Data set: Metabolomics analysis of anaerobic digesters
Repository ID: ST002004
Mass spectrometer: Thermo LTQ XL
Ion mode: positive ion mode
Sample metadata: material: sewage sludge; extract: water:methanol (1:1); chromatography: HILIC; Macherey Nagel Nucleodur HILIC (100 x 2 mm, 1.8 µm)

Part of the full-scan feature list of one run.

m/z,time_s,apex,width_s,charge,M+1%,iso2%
287.117,1106,9.2e4,19,-,-,-
180.978,1106,5.3e4,49,-,-,-
200.018,1106,1.7e4,11,-,-,-
151.096,1106,1.4e4,90,-,-,-
165.965,1106,1.2e4,21,-,-,-
503.376,1106,8.8e3,18,-,-,-
81.044,1106,8.3e3,14,-,-,-
268.097,1107,2.2e4,20,-,-,-
325.073,1107,1.7e4,17,-,-,-
199.180,1107,9.0e3,30,-,-,-
77.071,1108,1.5e4,13,-,-,-
326.067,1109,1.2e4,24,-,-,-
164.119,1109,9.3e3,10,-,-,-
480.279,1109,9.1e3,13,-,-,-
411.321,1109,8.7e3,15,-,-,-
165.109,1111,2.0e5,50,-,-,-
98.975,1111,1.7e4,15,-,-,-
219.036,1111,8.6e3,12,-,-,-
158.996,1111,1.4e5,7,-,-,-
164.105,1111,4.8e4,5,-,-,-
96.921,1111,1.5e4,10,-,-,-
200.018,1111,1.5e4,15,-,-,-
378.321,1111,9.7e3,23,-,-,-
305.087,1111,9.6e3,7,-,-,-
261.130,1112,8.4e3,17,-,-,-
267.172,1112,8.4e3,12,-,-,-
164.099,1113,1.2e4,18,-,-,-
81.988,1114,4.1e4,9,-,-,-
146.094,1114,1.8e4,32,-,-,-
124.087,1114,1.0e4,51,-,-,-
568.331,1114,8.5e3,21,-,-,-
202.027,1115,1.1e4,13,-,-,-
165.109,1116,1.6e5,7,-,-,-
151.096,1116,1.2e4,14,-,-,-
118.086,1117,3.1e4,16,-,-,-
60.063,1119,2.7e4,9,-,-,-
183.047,1119,1.7e4,12,-,-,-
166.114,1119,1.4e4,13,-,-,-
298.994,1119,9.0e3,6,-,-,-
77.071,1120,1.7e4,21,-,-,-
218.996,1120,1.8e4,8,-,-,-
206.992,1120,9.8e3,33,-,-,-
158.984,1121,1.6e4,22,-,-,-
88.075,1122,7.0e4,86,-,-,-
98.975,1122,1.8e4,5,-,-,-
590.425,1122,1.3e4,22,-,-,-
164.098,1123,9.8e3,12,-,-,-
114.091,1124,1.6e4,18,-,-,-
83.060,1124,1.0e4,4,-,-,-
146.095,1124,1.0e4,10,-,-,-
146.980,1125,1.9e4,31,-,-,-
655.382,1125,1.1e4,9,-,-,-
117.113,1126,1.7e4,29,-,-,-
140.002,1127,3.8e5,13,-,-,-
158.996,1127,1.3e5,54,-,-,-
202.027,1127,9.6e3,14,-,-,-
255.989,1127,8.6e3,22,-,-,-
458.347,1128,1.9e4,51,-,-,-
200.018,1128,1.4e4,13,-,-,-
286.106,1128,1.2e4,11,-,-,-
109.076,1128,8.8e3,18,-,-,-
455.347,1128,1.6e4,24,-,-,-
267.172,1128,9.9e3,16,-,-,-
268.100,1128,9.5e3,5,-,-,-
219.036,1128,8.1e3,7,-,-,-
164.105,1129,3.1e4,18,-,-,-
286.121,1129,1.1e4,4,-,-,-
140.002,1130,3.8e5,4,-,-,-
268.103,1130,9.3e3,15,-,-,-
288.117,1131,1.4e4,23,-,-,-
326.067,1131,1.0e4,34,-,-,-
64.015,1132,4.1e5,10,-,-,-
163.968,1132,1.7e4,15,-,-,-
165.109,1134,1.7e5,19,-,-,-
411.321,1134,1.1e4,9,-,-,-
114.091,1135,1.3e4,32,-,-,-
164.140,1135,1.2e4,40,-,-,-
140.002,1136,3.4e5,21,-,-,-
364.091,1136,1.8e4,25,-,-,-
79.991,1136,9.2e3,6,-,-,-
568.332,1136,8.7e3,15,-,-,-
59.059,1136,2.4e4,11,-,-,-
200.018,1136,1.2e4,20,-,-,-
200.028,1137,1.0e4,7,-,-,-
256.952,1137,8.6e3,22,-,-,-
64.015,1138,3.8e5,4,1,2,-
87.091,1138,1.1e4,58,-,-,-
165.965,1139,8.9e3,24,-,-,-
81.988,1140,4.5e4,22,-,-,-
146.094,1140,2.0e4,7,-,-,-
83.060,1140,9.4e3,13,-,-,-
114.893,1140,8.4e3,4,-,-,-
192.141,1141,4.6e4,71,-,-,-
398.002,1141,8.4e3,7,-,-,-
166.113,1143,1.2e4,21,-,-,-
288.117,1143,1.1e4,11,-,-,-
218.996,1144,1.9e4,31,-,-,-
200.019,1144,1.8e4,12,-,-,-
286.107,1144,1.8e4,17,-,-,-
200.026,1144,1.8e4,11,-,-,-
286.121,1144,1.6e4,13,-,-,-
325.071,1144,1.4e4,22,-,-,-
326.067,1144,1.2e4,41,-,-,-
104.992,1145,1.5e4,47,-,-,-
358.368,1145,9.9e3,9,-,-,-
158.987,1145,1.1e4,9,-,-,-
109.076,1146,8.2e3,5,-,-,-
112.895,1147,2.5e4,61,-,-,-
268.097,1147,1.7e4,13,-,-,-
503.377,1147,9.8e3,25,-,-,-
268.103,1149,1.3e4,8,-,-,-
64.015,1150,3.9e5,11,-,-,-
158.012,1150,6.5e4,24,-,-,-
153.090,1150,9.2e3,18,-,-,-
166.114,1151,9.3e3,22,-,-,-
81.044,1151,8.7e3,6,-,-,-
139.990,1151,8.3e3,12,-,-,-
146.099,1152,9.8e3,27,-,-,-
208.991,1153,9.7e3,11,-,-,-
164.103,1154,2.0e4,8,-,-,-
164.120,1155,1.3e4,12,-,-,-
325.072,1156,1.6e4,20,-,-,-
184.045,1156,1.3e4,23,-,-,-
199.180,1156,1.2e4,16,-,-,-
158.985,1156,1.2e4,17,-,-,-
163.133,1156,1.1e4,10,-,-,-
118.086,1157,1.6e4,7,-,-,-
114.893,1157,1.2e4,9,-,-,-
164.115,1158,2.2e4,21,-,-,-
112.896,1158,1.9e4,7,-,-,-
117.113,1158,1.0e4,9,-,-,-
109.076,1158,9.4e3,47,-,-,-
104.107,1159,1.8e4,8,-,-,-
288.117,1159,1.3e4,15,-,-,-
158.985,1159,1.1e4,32,-,-,-
200.027,1160,1.4e4,19,-,-,-
200.019,1160,1.0e4,11,-,-,-
242.087,1162,8.7e3,36,-,-,-
590.425,1162,1.2e4,43,-,-,-
140.001,1163,3.3e5,6,-,-,-
159.999,1163,8.0e3,9,-,-,-
286.123,1164,1.2e4,7,-,-,-
60.057,1164,9.3e3,20,-,-,-
117.113,1165,1.3e4,29,-,-,-
306.264,1165,1.2e4,31,-,-,-
114.091,1165,1.1e4,14,-,-,-
524.305,1165,8.8e3,26,-,-,-
164.124,1165,8.3e3,20,-,-,-
146.095,1166,8.5e3,10,-,-,-
64.015,1167,4.0e5,12,-,-,-
287.117,1168,9.9e4,65,-,-,-
158.012,1168,6.4e4,57,-,-,-
411.321,1168,8.3e3,5,-,-,-
140.002,1169,3.1e5,7,-,-,-
98.975,1169,9.3e3,4,-,-,-
146.093,1170,1.9e4,13,-,-,-
164.140,1170,1.3e4,31,-,-,-
164.098,1171,1.1e4,37,-,-,-
165.109,1172,2.0e5,34,1,6,-
124.086,1172,1.1e4,9,-,-,-
181.028,1173,3.1e5,4,-,-,-
196.952,1173,9.8e4,63,-,-,-
164.120,1173,1.0e4,10,-,-,-
64.015,1174,3.6e5,7,-,-,-
140.001,1175,2.7e5,7,-,-,-
114.892,1176,8.6e3,21,-,-,-
200.019,1177,9.6e3,44,-,-,-
98.975,1177,8.9e3,5,-,-,-
182.031,1179,1.3e4,37,-,-,-
64.015,1180,4.0e5,5,-,-,-
287.116,1180,9.3e4,11,-,-,-
326.066,1180,1.4e4,40,-,-,-
81.044,1180,1.1e4,4,-,-,-
212.086,1180,8.7e3,6,-,-,-
165.109,1181,2.1e5,11,-,-,-
120.966,1181,2.4e4,7,-,-,-
117.113,1181,1.4e4,20,-,-,-
64.015,1182,4.1e5,8,-,-,-
181.028,1183,3.1e5,8,-,-,-
120.966,1183,3.9e4,101,-,-,-
151.096,1183,1.2e4,65,-,-,-
165.965,1184,8.3e3,13,-,-,-
568.332,1185,8.5e3,28,-,-,-
289.112,1187,9.2e3,36,-,-,-
325.073,1188,1.9e4,26,-,-,-
267.172,1188,9.7e3,19,-,-,-
166.114,1189,1.4e4,29,-,-,-
104.992,1189,1.2e4,24,-,-,-
243.287,1189,1.0e4,32,-,-,-
59.059,1189,2.7e4,10,-,-,-
60.045,1189,1.1e4,23,-,-,-
286.122,1189,1.1e4,22,-,-,-
158.985,1189,1.0e4,12,-,-,-
140.002,1190,2.9e5,9,-,-,-
286.106,1190,1.5e4,14,-,-,-
155.154,1190,1.1e4,31,-,-,-
200.027,1190,9.6e3,18,-,-,-
61.047,1191,8.0e3,17,-,-,-
181.028,1192,3.0e5,99,-,-,-
146.093,1192,1.9e4,6,-,-,-
140.001,1193,2.8e5,13,-,-,-
158.996,1193,9.0e4,33,-,-,-
64.015,1194,3.7e5,12,-,-,-
112.895,1194,2.2e4,30,-,-,-
414.953,1194,1.0e4,52,-,-,-
172.152,1194,9.9e3,6,-,-,-
165.109,1195,2.2e5,16,-,-,-
164.114,1195,3.8e4,9,-,-,-
194.642,1195,9.0e3,82,-,-,-
59.062,1195,8.6e3,13,-,-,-
524.305,1196,9.4e3,15,-,-,-
212.087,1196,8.9e3,15,-,-,-
192.141,1197,4.4e4,54,-,-,-
204.995,1197,9.6e3,16,-,-,-
60.057,1197,9.2e3,11,-,-,-
81.988,1197,4.3e4,46,-,-,-
199.039,1200,6.9e4,68,-,-,-
124.095,1200,2.5e4,50,-,-,-
268.097,1200,1.9e4,16,-,-,-
288.117,1200,1.3e4,42,-,-,-
155.154,1200,9.8e3,5,-,-,-
59.047,1200,8.5e3,67,-,-,-
325.072,1201,1.5e4,20,-,-,-
164.113,1202,6.9e4,25,-,-,-
59.061,1202,2.9e4,4,-,-,-
286.108,1202,1.7e4,8,-,-,-
370.295,1202,1.4e4,13,-,-,-
123.090,1202,9.7e3,9,-,-,-
200.019,1202,9.6e3,4,-,-,-
243.287,1202,8.9e3,5,-,-,-
547.403,1202,8.4e3,29,-,-,-
64.015,1205,3.7e5,6,-,-,-
164.106,1205,5.4e4,9,-,-,-
199.180,1205,9.4e3,20,-,-,-
114.893,1205,8.6e3,52,-,-,-
165.109,1206,2.5e5,5,-,-,-
101.071,1206,6.8e4,106,-,-,-
114.091,1206,1.2e4,18,-,-,-
140.002,1206,2.6e5,4,-,-,-
74.096,1206,1.1e5,74,-,-,-
326.068,1207,1.6e4,9,-,-,-
165.109,1208,2.3e5,7,-,-,-
207.159,1208,8.1e3,5,-,-,-
286.120,1209,1.7e4,21,-,-,-
286.106,1210,1.5e4,15,-,-,-
183.047,1210,1.4e4,35,-,-,-
141.005,1210,9.7e3,62,-,-,-
206.120,1210,8.3e3,13,-,-,-
117.113,1211,1.2e4,6,-,-,-
146.094,1213,2.2e4,8,-,-,-
268.096,1213,1.9e4,5,-,-,-
326.068,1213,1.2e4,9,-,-,-
166.114,1213,1.2e4,17,-,-,-
98.975,1213,1.1e4,20,-,-,-
81.044,1215,8.2e3,11,-,-,-
140.002,1217,2.5e5,13,-,-,-
268.103,1217,1.3e4,57,-,-,-
164.104,1219,3.1e4,13,-,-,-
165.109,1220,2.3e5,12,-,-,-
120.966,1220,3.3e4,11,-,-,-
79.990,1220,9.6e3,12,-,-,-
414.322,1221,2.0e4,11,-,-,-
455.347,1221,1.4e4,37,-,-,-
289.113,1221,9.2e3,37,-,-,-
112.896,1223,1.6e4,14,-,-,-
104.992,1224,1.2e4,28,-,-,-
83.060,1224,1.1e4,15,-,-,-
302.305,1224,1.1e4,9,-,-,-
164.106,1224,5.7e4,13,-,-,-
286.107,1224,1.5e4,18,-,-,-
200.018,1224,8.0e3,5,-,-,-
325.073,1226,1.7e4,26,-,-,-
217.049,1226,8.0e3,22,-,-,-
64.015,1227,3.4e5,10,-,-,-
69.044,1227,9.4e3,11,-,-,-
287.117,1230,1.3e5,100,-,-,-
164.106,1230,5.4e4,15,-,-,-
204.995,1230,1.1e4,29,-,-,-
398.002,1231,1.4e4,74,-,-,-
164.140,1231,1.3e4,4,-,-,-
455.349,1231,1.3e4,4,-,-,-
411.321,1232,9.1e3,15,-,-,-
158.985,1232,8.0e3,55,-,-,-
118.086,1233,2.1e4,6,-,-,-
278.955,1233,1.4e4,40,-,-,-
243.287,1233,1.2e4,25,-,-,-
286.106,1233,1.1e4,10,-,-,-
356.352,1233,9.5e3,18,-,-,-
151.096,1233,8.1e3,17,-,-,-
64.015,1233,3.6e5,5,-,-,-
326.067,1233,1.5e4,23,-,-,-
164.120,1233,1.4e4,11,-,-,-
358.367,1234,9.1e3,5,-,-,-
164.104,1237,3.2e4,8,-,-,-
165.109,1238,2.6e5,13,-,-,-
136.940,1239,6.5e4,94,-,-,-
114.091,1239,1.8e4,40,-,-,-
146.094,1240,1.8e4,12,-,-,-
288.110,1241,7.2e4,195,-,-,-
81.988,1241,3.6e4,32,-,-,-
222.163,1241,8.2e3,11,-,-,-
98.975,1241,1.8e4,19,-,-,-
105.042,1241,1.5e4,16,-,-,-
213.934,1241,8.8e3,7,-,-,-
243.287,1241,8.4e3,23,-,-,-
237.979,1242,9.2e3,31,-,-,-
138.938,1243,1.5e4,28,-,-,-
64.015,1244,3.5e5,20,-,-,-
503.376,1244,9.5e3,12,-,-,-
547.402,1245,9.0e3,5,-,-,-
104.992,1247,1.3e4,38,-,-,-
146.980,1248,1.4e4,76,-,-,-
204.995,1248,1.0e4,38,-,-,-
81.044,1248,9.9e3,24,-,-,-
164.106,1250,8.7e4,5,-,-,-
286.120,1250,2.3e4,9,-,-,-
316.985,1250,1.7e4,32,-,-,-
286.107,1250,1.4e4,14,-,-,-
286.107,1251,1.7e4,12,-,-,-
117.113,1251,1.6e4,19,-,-,-
288.117,1251,1.2e4,40,-,-,-
114.091,1252,1.4e4,20,-,-,-
165.109,1253,2.4e5,8,-,-,-
61.047,1253,8.2e3,37,-,-,-
81.988,1254,3.3e4,68,-,-,-
164.120,1254,1.3e4,5,-,-,-
268.103,1254,1.1e4,25,-,-,-
164.104,1255,2.0e4,5,-,-,-
60.057,1256,1.1e4,36,-,-,-
199.180,1256,9.1e3,22,-,-,-
268.097,1257,1.6e4,5,-,-,-
378.322,1257,8.1e3,20,-,-,-
95.024,1257,8.0e3,14,-,-,-
217.049,1258,9.5e3,11,-,-,-
193.143,1258,9.4e3,9,-,-,-
109.076,1258,8.1e3,5,-,-,-
64.015,1259,2.9e5,4,-,-,-
74.096,1259,1.1e5,26,-,-,-
164.103,1259,2.7e4,12,-,-,-
98.975,1259,9.9e3,16,-,-,-
112.896,1259,2.2e4,8,-,-,-
192.141,1261,5.1e4,40,-,-,-
286.103,1261,1.2e4,5,-,-,-
165.109,1262,2.9e5,15,-,-,-
64.015,1263,3.2e5,14,1,2,-
507.328,1263,1.7e4,20,-,-,-
590.425,1263,1.6e4,21,-,-,-
83.060,1263,1.1e4,25,-,-,-
286.122,1264,1.1e4,7,-,-,-
166.116,1264,8.9e3,15,-,-,-
256.964,1265,1.8e4,10,-,-,-
288.117,1265,1.2e4,15,-,-,-
114.091,1268,1.4e4,17,-,-,-
120.966,1268,2.4e4,22,-,-,-
218.996,1270,1.0e4,20,-,-,-
146.095,1271,9.8e3,6,-,-,-
288.117,1271,9.1e3,7,-,-,-
165.109,1272,2.8e5,4,-,-,-
166.106,1272,1.8e5,190,1,6,-
164.120,1272,1.7e4,19,-,-,-
183.047,1272,1.1e4,6,-,-,-
398.002,1272,1.1e4,23,-,-,-
164.095,1272,9.1e3,22,-,-,-
194.117,1272,8.1e3,11,-,-,-
325.073,1273,1.6e4,24,-,-,-
164.112,1274,1.1e5,6,-,-,-
164.107,1274,1.0e5,7,-,-,-
286.120,1274,2.3e4,26,-,-,-
286.107,1274,2.1e4,6,-,-,-
419.276,1274,1.8e4,6,-,-,-
503.376,1274,1.1e4,9,-,-,-
83.060,1274,1.0e4,13,-,-,-
114.893,1274,9.3e3,10,-,-,-
286.122,1275,1.4e4,6,-,-,-
96.921,1275,9.4e3,14,-,-,-
98.975,1276,9.0e3,26,-,-,-
267.172,1277,1.0e4,38,-,-,-
56.049,1277,9.7e3,12,-,-,-
109.076,1277,8.2e3,12,-,-,-
165.109,1277,3.0e5,12,-,-,-
241.049,1277,9.3e3,26,-,-,-
382.029,1277,9.2e3,10,-,-,-
64.015,1278,3.2e5,14,-,-,-
167.110,1278,1.0e4,9,-,-,-
242.087,1279,1.3e4,21,-,-,-
378.321,1279,9.4e3,28,-,-,-
268.097,1280,1.8e4,19,-,-,-
338.967,1280,9.2e3,6,-,-,-
207.159,1280,8.7e3,12,-,-,-
288.117,1281,1.4e4,37,-,-,-
325.069,1281,8.6e3,10,-,-,-
287.116,1285,1.0e5,8,-,-,-
164.092,1285,8.0e3,6,-,-,-
356.352,1286,1.0e4,17,-,-,-
60.057,1286,9.1e3,14,-,-,-
183.047,1286,9.9e3,10,-,-,-
278.955,1286,8.9e3,13,-,-,-
164.106,1287,6.6e4,8,-,-,-
165.109,1288,2.7e5,4,-,-,-
411.321,1288,1.0e4,50,-,-,-
